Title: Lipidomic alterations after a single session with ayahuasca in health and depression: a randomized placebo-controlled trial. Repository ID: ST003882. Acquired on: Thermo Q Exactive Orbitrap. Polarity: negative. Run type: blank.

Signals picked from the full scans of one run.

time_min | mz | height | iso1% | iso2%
6.04 | 231.9433 | 7.2e4 | - | -
6.04 | 497.3155 | 7.1e4 | - | -
6.04 | 290.9058 | 6.8e4 | - | -
6.05 | 113.0608 | 1.0e5 | - | -
6.05 | 165.0407 | 9.5e4 | - | -
6.05 | 286.9506 | 8.2e4 | - | -
6.05 | 230.0280 | 8.0e4 | - | -
6.05 | 331.1763 | 7.2e4 | - | -
6.08 | 299.1498 | 1.1e5 | - | -
6.08 | 243.1601 | 8.9e4 | - | -
6.08 | 524.9824 | 6.8e4 | - | -
6.09 | 372.8654 | 9.8e4 | - | -
6.10 | 141.0112 | 2.7e5 | - | -
6.10 | 217.0874 | 1.6e5 | - | -
6.10 | 318.0365 | 1.0e5 | - | -
6.10 | 139.0071 | 8.5e4 | - | -
6.10 | 127.8973 | 6.8e4 | - | -
6.10 | 226.1451 | 6.7e4 | - | -
6.11 | 141.0612 | 1.3e5 | - | -
6.11 | 406.9360 | 9.8e4 | - | -
6.12 | 176.9809 | 1.0e5 | - | -
6.12 | 301.1654 | 8.2e4 | - | -
6.12 | 341.1963 | 7.5e4 | - | -
6.14 | 221.9993 | 1.1e5 | - | -
6.14 | 155.1077 | 9.5e4 | - | -
6.14 | 189.0072 | 8.2e4 | - | -
6.14 | 206.9803 | 7.2e4 | - | -
6.14 | 300.2625 | 7.0e4 | - | -
6.15 | 140.9128 | 1.4e5 | - | -
6.15 | 209.0042 | 9.5e4 | - | -
6.15 | 175.0974 | 9.1e4 | - | -
6.15 | 413.2209 | 9.1e4 | - | -
6.15 | 410.1623 | 8.4e4 | - | -
6.15 | 218.9631 | 7.9e4 | - | -
6.15 | 415.2334 | 7.8e4 | - | -
6.15 | 412.9502 | 6.7e4 | - | -
6.16 | 188.9717 | 9.9e4 | - | -
6.16 | 245.1030 | 9.8e4 | - | -
6.16 | 234.9285 | 7.8e4 | - | -
6.17 | 401.2179 | 1.1e5 | - | -
6.17 | 122.0247 | 6.9e4 | - | -
6.17 | 465.5742 | 6.7e4 | - | -
6.17 | 375.1656 | 6.5e4 | - | -
6.19 | 227.1290 | 1.1e5 | - | -
6.19 | 249.1495 | 8.1e4 | - | -
6.19 | 469.3115 | 7.7e4 | - | -
6.19 | 403.2333 | 6.9e4 | - | -
6.19 | 213.0154 | 6.7e4 | - | -
6.20 | 364.9280 | 1.1e5 | - | -
6.20 | 215.1650 | 7.1e4 | - | -
6.21 | 569.2223 | 1.1e5 | - | -
6.21 | 369.3009 | 1.1e5 | - | -
6.21 | 591.2790 | 1.0e5 | - | -
6.21 | 492.2466 | 1.0e5 | - | -
6.21 | 125.0431 | 9.7e4 | - | -
6.21 | 375.2021 | 8.1e4 | - | -
6.21 | 619.2995 | 7.9e4 | - | -
6.21 | 817.5794 | 7.2e4 | - | -
6.22 | 147.9629 | 2.0e5 | - | -
6.22 | 216.0044 | 1.2e5 | - | -
6.22 | 327.2539 | 8.2e4 | - | -
6.22 | 231.9432 | 6.8e4 | - | -
6.22 | 149.0606 | 6.4e4 | - | -
6.25 | 204.0263 | 1.2e5 | - | -
6.26 | 157.0505 | 1.1e5 | - | -
6.26 | 157.0355 | 7.7e4 | - | -
6.26 | 167.0713 | 7.1e4 | - | -
6.27 | 336.9517 | 8.1e4 | - | -
6.28 | 216.9888 | 1.5e5 | - | -
6.28 | 157.9940 | 8.9e4 | - | -
6.28 | 356.9769 | 8.7e4 | - | -
6.28 | 230.9343 | 8.2e4 | - | -
6.28 | 206.9803 | 7.3e4 | - | -
6.28 | 256.9578 | 7.0e4 | - | -
6.29 | 141.0623 | 1.3e5 | - | -
6.29 | 407.2650 | 1.1e5 | - | -
6.29 | 285.2072 | 8.9e4 | - | -
6.29 | 424.8561 | 8.8e4 | - | -
6.30 | 242.1762 | 2.4e5 | - | -
6.30 | 345.1552 | 1.2e5 | - | -
6.30 | 139.0070 | 9.0e4 | - | -
6.30 | 221.0665 | 7.9e4 | - | -
6.30 | 131.0712 | 7.9e4 | - | -
6.30 | 389.1816 | 7.8e4 | - | -
6.32 | 469.3113 | 1.3e5 | - | -
6.32 | 490.8728 | 1.1e5 | - | -
6.32 | 301.1655 | 7.1e4 | - | -
6.32 | 289.1292 | 7.1e4 | - | -
6.32 | 123.0564 | 6.8e4 | - | -
6.32 | 572.8045 | 6.6e4 | - | -
6.33 | 219.9991 | 9.4e4 | - | -
6.33 | 473.2749 | 7.5e4 | - | -
6.34 | 387.2024 | 9.2e4 | - | -
6.34 | 259.1551 | 8.8e4 | - | -
6.34 | 149.0094 | 7.1e4 | - | -
6.34 | 465.0384 | 6.5e4 | - | -
6.36 | 403.3064 | 3.1e5 | 32 | -
6.36 | 146.9719 | 1.4e5 | - | -
6.36 | 479.3224 | 7.4e4 | - | -
6.36 | 298.1564 | 7.1e4 | - | -
